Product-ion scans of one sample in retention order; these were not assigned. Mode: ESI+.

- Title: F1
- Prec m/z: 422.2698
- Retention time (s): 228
mass  intensity
133.0951  78
146.1068  59
152.0406  97
161.0943  95
165.1297  79
187.0609  82
205.0542  83
214.0143  96
219.0533  86
228.0863  66
231.1340  140
245.0480  53
264.1438  86
268.0480  63
269.1638  52
271.0588  71
271.1519  64
277.0193  135
286.9467  102
289.1362  91
293.1708  71
302.2054  51
311.2445  122
313.2146  52
320.2666  88
321.2229  107
323.1047  77
325.1277  67
331.2193  91
337.1874  80
365.1248  97
367.2243  96
399.1780  38
403.2453  86
405.2537  76
422.2712  1000

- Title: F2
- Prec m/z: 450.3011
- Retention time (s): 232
mass  intensity
95.0907  161
144.0950  76
169.0527  95
177.0554  82
184.8740  57
187.0648  65
200.0439  76
201.0945  59
207.0397  66
214.0448  85
219.0287  92
231.1147  70
249.0781  88
250.1345  87
251.1858  102
261.1535  122
264.1723  81
269.1548  60
287.0343  59
288.9943  78
289.1267  73
290.0320  95
291.1180  64
291.1652  82
295.1635  78
298.1903  95
323.1103  74
323.1982  63
326.0895  73
340.1958  83
391.2054  87
407.2076  96
430.1484  75
433.1784  64
448.2959  124
450.2959  1000

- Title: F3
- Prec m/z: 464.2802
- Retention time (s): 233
mass  intensity
97.0932  121
105.0674  91
111.0419  68
137.0255  103
145.1005  126
165.0971  68
170.9454  90
171.1210  70
175.0716  86
175.1125  83
182.1048  74
197.1356  68
212.1597  63
225.0902  73
232.1836  72
236.1244  64
237.1661  68
240.1436  74
241.1847  88
245.1402  65
247.1385  64
257.1576  78
287.1040  63
291.1718  73
294.2072  77
297.0424  83
303.1963  94
325.1788  79
328.1027  123
342.0681  92
350.1180  63
354.1074  79
355.1815  68
409.2734  64
461.2419  83
464.2789  1000

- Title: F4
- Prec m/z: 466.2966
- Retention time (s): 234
mass  intensity
95.0859  81
133.0999  102
143.0721  78
149.0371  110
150.0916  80
159.1156  77
173.1012  69
178.9885  83
179.1086  80
202.0069  71
205.1330  127
209.1322  65
213.0965  84
235.0009  95
237.0984  111
243.0964  81
244.0598  85
250.1674  67
288.0343  98
288.0867  96
299.1013  81
299.1458  66
299.1949  87
310.2295  87
335.1607  66
341.2301  113
352.1220  93
370.1132  120
382.2418  91
394.9856  86
423.1763  77
427.2822  91
448.2840  71
462.2574  95
464.2795  174
466.2923  1000

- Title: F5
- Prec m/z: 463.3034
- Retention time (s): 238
mass  intensity
99.0426  327
111.0806  313
121.1089  265
123.1157  345
126.9538  324
130.0656  378
145.1026  375
147.0452  287
147.0741  320
149.1167  400
161.1352  316
171.1180  491
187.1112  451
189.0922  309
191.1127  411
205.0807  582
207.1077  334
208.1215  305
223.1351  338
227.1356  349
235.1647  360
236.1221  269
237.1197  287
241.0969  284
256.1255  360
263.1671  1000
273.1102  287
277.1699  334
281.1176  433
283.1471  349
287.1249  309
356.2423  331
389.2392  269
393.2295  309
399.7809  320
461.0131  327

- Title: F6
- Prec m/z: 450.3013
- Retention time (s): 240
mass  intensity
107.0704  129
133.0648  109
139.1125  130
149.0944  147
161.0894  145
163.1099  142
168.0125  177
175.1434  118
179.1122  102
181.0655  129
193.1634  123
197.9884  127
203.0645  103
219.1721  103
226.1318  91
234.1997  127
236.1618  126
243.1813  117
258.0392  159
273.0059  109
286.1563  97
288.1005  121
291.1564  168
301.7893  133
314.0988  106
339.0296  120
341.2496  91
347.1777  171
360.1589  126
363.0819  97
367.2090  135
371.8849  118
388.2934  169
405.2168  105
414.2909  100
450.3055  1000

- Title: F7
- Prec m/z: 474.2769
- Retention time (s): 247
mass  intensity
125.0970  143
133.1062  115
147.1045  83
156.9876  82
163.1115  119
163.1532  100
165.0520  95
175.0746  173
179.1490  109
187.1149  91
191.1075  120
195.1193  94
203.1387  143
204.1660  146
215.1440  101
221.0757  81
223.1433  94
235.1092  99
236.2359  87
254.0806  83
257.1208  88
266.1853  107
283.2352  92
287.1374  107
292.2127  91
301.1801  92
339.2280  119
376.2982  145
383.2217  132
387.2491  90
394.3093  140
416.3228  85
441.2669  89
443.0305  121
472.3756  96
474.2735  1000

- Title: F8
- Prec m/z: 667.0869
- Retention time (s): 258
mass  intensity
125.9933  17
268.9865  15
393.9759  20
476.0000  16
477.9852  35
540.0071  102
558.0171  30
621.8843  13
622.0288  1000
623.0316  168

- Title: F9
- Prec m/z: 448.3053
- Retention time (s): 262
mass  intensity
107.0906  385
112.0824  346
123.1157  394
133.1021  1000
147.1184  376
159.1575  459
177.1402  372
193.1596  489
203.1029  273
212.1561  437
213.1763  364
214.1558  316
217.1078  320
226.1601  277
241.1920  320
252.1772  476
260.1153  312
269.1883  277
298.2504  290
300.1027  325
300.9893  268
305.1658  376
309.1429  299
309.1848  294
312.1486  281
315.1634  260
319.1843  268
330.1701  338
341.1228  329
349.1702  325
368.2725  351
369.1758  463
369.9930  307
395.2566  351
409.1425  342
411.2683  281

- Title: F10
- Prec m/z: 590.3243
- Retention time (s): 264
mass  intensity
113.0215  44
157.0992  37
158.9738  37
167.0891  34
177.0934  52
181.1023  37
187.1460  34
213.0694  40
218.1262  47
221.1183  39
238.1166  57
282.0124  35
283.0916  43
291.1648  53
293.1569  34
298.1223  48
339.0269  35
360.9322  47
418.3120  135
419.3210  96
434.1979  57
436.3212  1000
436.3903  34
436.4304  38
437.3240  406
476.0716  34
516.3102  62
517.2878  36
519.3183  55
529.3263  35
533.2089  51
560.2720  52
572.2452  40
572.3362  37
588.6415  34
590.3292  695

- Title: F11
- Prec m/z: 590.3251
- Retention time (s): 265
mass  intensity
112.0851  37
124.9934  37
137.0971  27
150.8999  23
170.8242  34
177.1675  38
203.1810  27
225.1462  26
233.1158  22
253.1545  24
261.1531  27
303.1758  23
330.0500  31
350.1601  26
365.1934  30
392.2961  24
396.0281  28
398.2456  26
413.0490  28
418.3144  144
419.3145  49
436.3203  1000
437.3223  321
437.3950  22
438.3140  46
477.0013  38
479.3452  22
482.0941  23
500.2896  24
516.2874  148
517.2859  41
545.2928  33
570.7796  26
587.0536  26
588.3403  25
590.3224  572

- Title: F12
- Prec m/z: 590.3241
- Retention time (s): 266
mass  intensity
107.0813  231
189.1653  130
202.0518  126
203.1479  177
212.0899  217
231.1471  183
251.0567  182
256.0038  203
291.1222  150
293.1209  154
302.1284  132
303.0511  154
305.1644  162
309.0678  189
326.0960  172
341.2320  254
360.1351  144
373.1434  132
407.6526  239
416.2948  128
436.3275  1000
437.3282  548
437.3818  166
455.0859  158
486.2933  128
492.9193  136
493.2159  164
510.2880  148
513.2385  195
514.2481  134
516.2797  235
518.2487  170
531.1788  134
555.2993  128
582.6755  177
590.3190  982

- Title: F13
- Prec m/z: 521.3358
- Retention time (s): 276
mass  intensity
107.0884  167
119.0908  111
133.0845  142
139.0778  166
147.0746  108
159.1040  125
163.0283  139
163.0773  114
165.0533  109
173.1310  146
185.1289  112
203.0068  135
211.1460  139
246.0480  111
251.0710  129
260.1208  118
279.0914  115
299.1899  126
306.1469  150
353.1631  111
361.2872  118
390.2976  149
392.2946  1000
393.3023  577
399.2948  129
441.1828  108
457.3259  146
464.2582  118
465.2929  136
468.3144  119
479.2639  115
483.3065  118
502.4145  107
504.3151  219
519.3229  167
521.3327  909

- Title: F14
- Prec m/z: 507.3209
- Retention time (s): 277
mass  intensity
107.0869  230
133.0989  149
147.1204  109
151.1100  136
175.0476  159
177.0895  121
182.1036  107
187.1135  119
194.1087  116
195.0242  132
199.1442  127
211.1818  122
213.0876  114
230.1957  115
248.1680  117
250.1647  111
281.1945  152
283.1668  124
284.1502  126
297.1043  101
307.1763  101
328.2116  107
391.1609  115
393.2634  137
405.1881  111
411.2252  115
413.3138  105
417.2226  111
443.3613  101
449.3783  122
453.3419  197
463.2931  141
463.3273  248
505.3336  187
505.3782  109
507.3201  1000

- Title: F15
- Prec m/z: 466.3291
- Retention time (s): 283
mass  intensity
109.1025  120
119.0919  142
123.0462  132
126.0989  120
131.0938  107
133.1022  139
179.1090  97
185.0759  133
189.0308  113
194.8639  109
207.1161  147
218.1598  144
219.1706  98
221.0320  82
229.1943  113
239.1500  85
257.0460  88
270.1033  144
286.1277  116
288.1553  101
291.1411  151
299.2127  88
301.1868  88
329.1753  95
353.2081  98
377.2797  125
411.2446  95
428.1130  122
429.1307  113
433.3240  82
439.3293  126
449.1637  106
451.2762  107
463.3354  202
464.3283  208
466.3323  1000

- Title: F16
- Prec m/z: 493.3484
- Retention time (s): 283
mass  intensity
111.0833  603
119.0863  660
127.1131  539
143.1050  769
146.1018  577
148.0456  776
153.0882  622
163.1471  814
181.9730  744
182.0045  641
183.1432  513
195.1191  647
206.1544  539
211.1551  494
223.1081  647
239.1516  641
241.1595  481
243.1734  532
253.1162  500
257.1935  583
257.2227  609
299.2347  539
319.2230  526
320.2468  558
330.2133  769
344.0700  590
377.2704  494
432.2592  519
438.3411  680
439.3094  481
447.3818  481
455.1915  583
457.3221  1000
473.3612  481
487.1407  609
491.2253  545

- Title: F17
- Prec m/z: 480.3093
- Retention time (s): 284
mass  intensity
111.1162  65
118.0870  63
141.0537  44
147.1174  49
150.0684  45
151.1554  46
155.1438  59
161.0717  48
163.0759  52
165.1241  48
175.1303  56
179.0842  72
180.0672  61
187.0588  44
188.0852  50
189.1255  44
217.1197  51
219.1472  63
225.1252  50
243.1370  52
249.9610  67
284.2158  55
299.0589  46
329.2278  62
341.0989  50
341.9698  42
359.0732  45
367.8047  42
392.3039  57
407.2268  64
420.3351  42
433.3108  46
437.2737  58
450.3430  42
477.3059  47
480.3150  1000

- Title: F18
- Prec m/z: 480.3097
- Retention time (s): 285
mass  intensity
105.0695  803
107.0523  563
137.1259  528
138.0615  627
150.1282  563
158.1077  514
159.1158  1000
169.0325  697
173.0841  451
175.1102  585
177.0921  613
189.0036  444
189.0893  662
191.1281  740
203.1439  648
205.1131  549
229.0836  571
231.1578  507
253.1857  549
256.1410  465
259.1664  592
282.1071  486
298.1800  493
322.2241  465
373.6652  704
374.2633  592
380.2312  585
384.1111  458
392.2952  472
394.2981  458
399.1728  500
406.2455  578
425.2391  536
438.1673  536
465.2965  514
469.9156  507

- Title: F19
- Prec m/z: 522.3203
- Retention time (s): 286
mass  intensity
131.0811  70
136.0609  95
140.0677  85
145.1008  81
147.1231  80
155.1437  69
157.1053  69
161.1311  85
163.1091  68
171.1221  79
179.0324  94
188.0969  123
213.8839  79
215.1586  75
222.1352  83
223.1460  83
225.1098  69
277.1724  70
289.2059  77
307.1739  72
311.1026  78
323.1637  84
335.1585  70
339.2011  84
341.1518  76
344.1867  105
353.2059  70
363.1818  91
387.2194  143
392.2650  80
392.3015  92
411.2865  77
430.1271  83
432.1496  70
470.2401  100
522.3276  1000

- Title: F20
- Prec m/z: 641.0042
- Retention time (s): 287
mass  intensity
137.0951  151
148.1195  153
152.0279  141
163.0376  205
164.1079  155
198.0424  153
199.1123  215
224.0544  205
237.1639  129
308.2003  135
362.2875  130
367.9462  116
402.1360  145
405.1071  175
425.7198  125
429.1709  122
503.2561  125
507.2106  125
510.9632  133
514.2881  199
524.3018  125
530.1480  130
541.3681  171
543.2700  169
561.0112  120
577.1670  181
580.2607  129
582.9861  139
592.3168  126
602.0241  1000
602.9951  130
612.3057  133
622.7070  118
625.3879  225
639.4180  143
639.4584  130

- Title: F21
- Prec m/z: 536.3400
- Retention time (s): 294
mass  intensity
105.1097  100
124.9961  100
127.1104  102
131.0902  186
144.0666  220
147.0453  141
167.1426  91
168.9842  87
175.0711  105
175.1163  89
176.1085  97
184.0726  1000
185.0803  224
191.0775  111
227.1825  115
229.1563  105
231.9632  99
249.1594  100
256.1128  91
260.1384  84
286.1906  130
296.1848  96
299.1712  92
310.9913  92
335.2564  86
336.1342  87
379.2660  80
389.2388  82
392.2846  117
393.2941  95
408.3170  87
448.2057  97
520.3129  97
521.1055  103
534.3045  82
534.3588  147

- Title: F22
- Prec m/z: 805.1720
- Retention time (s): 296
mass  intensity
137.0297  131
147.0405  285
148.0443  111
152.8895  106
159.1145  120
169.0481  136
171.0621  123
181.0876  157
187.0350  112
189.1393  117
295.0533  131
355.0334  167
355.0687  131
373.0724  125
376.1580  184
377.2199  117
423.0685  109
452.0188  162
466.0603  151
479.2025  111
500.1484  194
501.3385  170
506.2196  107
519.1207  1000
521.1509  111
549.0881  114
552.6779  130
555.1774  154
557.2730  111
577.6207  172
631.1801  106
641.5660  112
662.3226  128
725.6986  130
801.4720  141
805.1699  511

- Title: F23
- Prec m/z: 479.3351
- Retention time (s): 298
mass  intensity
101.9486  41
109.1088  57
133.1052  48
136.1272  59
149.1349  50
159.1178  43
163.1094  38
163.1266  36
185.1281  34
203.1044  37
214.1314  39
217.1277  58
227.1782  50
239.1397  32
253.1583  40
269.1478  39
271.1730  33
273.0547  42
295.1497  34
296.2653  34
305.0746  34
314.0261  31
317.1663  51
318.2338  35
322.1685  55
325.2530  55
347.2502  57
359.2052  40
361.1285  41
370.4088  37
385.2458  32
392.2924  206
417.2179  31
476.2954  39
476.3210  78
479.3327  1000

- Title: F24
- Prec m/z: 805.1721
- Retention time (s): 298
mass  intensity
144.0689  98
147.0457  394
148.0460  269
169.0247  145
207.0664  108
207.1609  115
231.0258  90
277.2114  142
281.0764  118
287.0997  147
305.1699  100
321.1428  98
326.1458  113
341.1763  106
355.0865  166
355.6794  152
369.1696  152
393.9993  142
421.0818  84
430.0368  118
437.1445  115
443.1349  89
487.1298  132
495.7047  145
497.1125  142
519.1281  1000
520.1291  569
527.7027  116
531.2587  95
582.1025  89
622.0350  166
687.2079  105
702.2326  94
705.9884  100
709.1831  87
723.1917  89

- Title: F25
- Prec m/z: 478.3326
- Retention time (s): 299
mass  intensity
107.0480  32
123.1169  30
149.0478  31
149.1364  32
163.0473  45
165.0266  30
165.0940  28
173.1364  26
179.1602  26
184.0744  26
189.0820  28
202.1254  24
206.8816  31
213.0894  26
243.1348  29
243.1751  27
252.1769  38
263.1393  33
268.1467  24
271.1973  27
273.1657  28
283.1629  33
294.0865  25
298.2328  28
303.9879  29
315.1738  30
317.1370  28
350.2544  25
392.2903  191
393.2932  34
417.2401  29
445.3771  36
461.3186  30
463.3352  41
476.3145  80
478.3278  1000

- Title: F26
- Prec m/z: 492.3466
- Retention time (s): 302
mass  intensity
121.1029  64
122.1033  42
142.9829  58
147.1123  69
148.1275  77
151.1172  55
160.1208  42
163.1063  46
169.0851  59
173.1329  43
177.0816  46
185.1018  59
190.1691  61
197.0138  55
197.1385  92
208.1449  42
213.0019  42
221.1291  63
229.1191  43
263.1889  52
263.2591  55
289.2498  52
333.1007  46
342.2756  49
348.2218  94
349.1610  44
351.1964  46
379.3086  54
386.1197  51
392.3101  94
397.3031  57
432.2173  97
449.2313  45
452.2187  56
490.3254  80
492.3457  1000

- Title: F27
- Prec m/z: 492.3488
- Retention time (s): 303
mass  intensity
107.0535  113
159.1207  92
163.0739  143
163.1261  84
167.1064  130
187.0774  70
187.1466  91
190.0958  66
195.0470  72
199.1445  79
209.1307  68
210.9676  98
217.1934  72
219.1770  83
242.1607  81
245.2676  83
253.1849  77
259.1082  68
263.1018  92
296.1689  67
297.2048  69
311.1894  79
317.2430  91
325.1967  86
355.2222  92
367.7076  80
370.1935  74
410.3192  112
427.2828  93
450.1247  110
452.3249  106
455.3455  107
477.3645  75
489.3013  129
490.3270  174
492.3488  1000

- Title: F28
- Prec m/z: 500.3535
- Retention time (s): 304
mass  intensity
107.0864  283
109.1012  197
119.0879  150
124.0665  156
137.0957  117
145.1255  120
147.0837  184
147.1211  143
157.1010  183
159.0812  172
163.0334  148
173.1297  136
174.0967  148
175.1143  137
187.1158  122
196.1264  172
202.1068  170
215.0386  150
258.1915  122
261.1689  127
275.1022  153
281.1555  231
303.0080  134
315.2014  134
350.2397  148
351.2255  123
352.1392  169
355.2058  120
380.1902  117
418.2946  155
443.2673  125
445.1033  127
467.2760  146
469.2422  117
498.3264  183
500.3500  1000

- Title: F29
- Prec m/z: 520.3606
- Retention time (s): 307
mass  intensity
132.0778  151
133.0612  126
136.0631  251
153.0851  128
159.1138  88
174.1421  107
182.1210  99
184.0683  99
202.1653  148
209.1248  107
215.1542  134
245.2254  97
247.1488  119
250.0884  99
253.1941  94
271.1996  180
283.1686  158
311.1267  96
327.1565  131
329.1405  94
330.2238  142
337.1671  149
339.1373  96
374.1158  110
375.1843  125
381.2139  134
434.1599  93
455.3106  110
462.0810  104
464.2586  94
465.2645  148
475.3224  96
502.3460  90
503.2508  116
517.3403  100
520.3605  1000

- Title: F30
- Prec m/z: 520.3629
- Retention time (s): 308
mass  intensity
99.0951  287
129.0698  149
135.0769  142
135.1192  182
136.0616  357
165.0527  130
173.0990  157
177.0923  195
182.0119  161
191.1063  274
198.1004  240
202.0663  155
213.1665  182
217.1561  304
231.1700  123
266.1271  123
278.1504  144
290.1967  146
299.1728  164
325.2143  153
331.1469  153
355.1502  159
355.2834  157
365.2502  159
388.0284  125
395.3235  155
396.1723  229
403.0517  163
414.9990  210
421.3005  182
428.2549  195
442.3092  157
501.3195  212
517.1114  127
517.3566  170
520.3663  1000

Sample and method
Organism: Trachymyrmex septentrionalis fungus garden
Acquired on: maXis
Sample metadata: extract: dichloromethane-methanol 2:1; material: fungus garden; latitude and longitude as deposited: 34.58 N, 78.45 W; method: reverse phase C18, ESI positive, maXis Q-TOF
Study: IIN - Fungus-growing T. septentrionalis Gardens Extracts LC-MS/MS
